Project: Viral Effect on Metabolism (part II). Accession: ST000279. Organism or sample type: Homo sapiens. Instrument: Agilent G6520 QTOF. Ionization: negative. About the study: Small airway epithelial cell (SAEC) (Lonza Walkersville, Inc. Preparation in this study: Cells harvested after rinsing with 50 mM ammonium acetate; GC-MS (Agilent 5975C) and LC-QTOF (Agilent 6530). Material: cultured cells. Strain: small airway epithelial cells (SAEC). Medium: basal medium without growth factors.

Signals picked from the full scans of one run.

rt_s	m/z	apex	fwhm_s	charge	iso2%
104	607.385	2.4e4	8	1	-
104	755.459	1.1e4	6	1	-
104	564.345	6.0e3	7	-	-
104	781.476	5.4e3	6	1	-
105	432.266	1.2e4	8	-	-
105	448.266	1.0e4	5	-	-
105	414.255	9.2e3	8	-	-
105	418.258	6.8e3	9	-	-
105	463.289	5.8e3	6	-	-
106	475.304	8.6e3	11	-	-
106	291.106	6.2e3	10	-	-
106	225.082	5.8e3	9	-	-
106	591.339	5.5e3	15	-	-
106	275.109	5.5e3	7	-	-
107	489.302	7.1e3	7	1	-
108	581.369	1.8e4	19	1	-
108	461.294	9.4e3	12	-	-
108	473.285	9.2e3	18	-	-
108	447.278	9.1e3	16	-	-
108	174.062	6.5e3	12	-	-
108	599.379	6.4e3	17	1	-
108	220.068	5.3e3	12	-	-
109	416.271	2.6e4	11	1	-
109	253.023	1.2e4	8	-	-
109	487.287	8.3e3	13	-	-
109	202.057	7.8e3	11	-	-
109	470.258	7.4e3	11	-	-
109	515.297	6.4e3	11	1	79
109	513.292	5.7e3	12	-	-
109	304.173	5.7e3	12	-	-
109	460.309	5.4e3	9	-	-
110	459.312	1.6e4	12	-	-
110	188.942	1.3e4	9	-	-
110	122.970	8.8e3	11	-	-
110	449.293	8.3e3	13	-	-
110	176.985	8.2e3	12	-	-
110	257.049	7.4e3	8	-	-
110	635.364	5.5e3	13	1	-
111	275.222	1.7e4	12	1	-
113	572.480	9.2e3	7	1	-
113	698.554	6.9e3	12	-	-
113	574.489	6.4e3	7	1	27
115	433.297	3.9e4	18	1	-
115	536.504	2.4e4	14	1	-
115	407.281	1.2e4	19	1	-
115	763.567	8.7e3	19	-	-
115	435.286	7.0e3	14	-	-
116	816.574	2.0e4	15	1	-
116	538.518	1.3e4	13	1	-
117	818.581	2.8e4	14	1	45
117	790.556	2.4e4	14	1	59
117	844.604	1.4e4	13	1	67
117	390.255	9.0e3	19	1	-
117	764.544	9.0e3	15	1	-
117	788.544	8.5e3	16	1	-
117	762.551	8.0e3	15	-	-
117	646.613	6.3e3	14	1	-
118	761.578	1.0e4	21	-	-
118	776.576	9.4e3	14	1	76
118	596.524	8.8e3	16	1	-
118	389.325	7.4e3	13	-	-
118	804.604	7.2e3	15	1	-
118	598.538	5.4e3	18	-	-
119	423.111	1.3e4	21	-	-
119	239.063	1.2e4	8	-	-
119	165.041	1.2e4	10	-	-
119	313.079	1.1e4	10	1	19
119	239.238	5.9e3	15	1	-
120	315.289	1.4e4	12	1	-
120	428.872	5.6e3	13	-	-
121	341.109	7.0e5	16	1	3
121	683.225	9.4e4	10	1	8
121	401.129	5.0e4	20	1	5
121	705.206	4.0e4	12	1	9
121	336.327	2.1e4	14	1	5
121	727.188	1.0e4	13	1	-
121	367.106	8.5e3	12	1	-
121	721.180	5.4e3	14	1	-
122	363.091	7.4e4	17	1	4
123	385.073	1.3e4	18	1	-
125	445.187	1.6e4	20	1	-
125	401.055	6.1e3	19	-	-
126	219.176	4.3e4	16	1	-
126	473.220	7.4e3	16	-	-
126	399.070	6.4e3	18	-	-
127	205.160	8.6e3	18	1	-
129	170.028	1.2e4	13	-	-
133	157.123	1.4e4	29	1	-
133	199.170	1.1e4	17	1	-
133	143.107	5.3e3	58	-	-
134	281.248	2.3e4	19	1	-
134	253.217	2.1e4	18	1	-
134	171.138	1.0e4	24	-	-
134	285.208	7.4e3	18	-	-
134	313.234	5.9e3	4	1	-
134	299.255	5.6e3	16	-	-
135	255.233	1.2e5	19	-	-
135	227.201	2.3e4	17	1	-
135	241.216	1.8e4	16	-	-
135	269.233	1.3e4	16	-	-
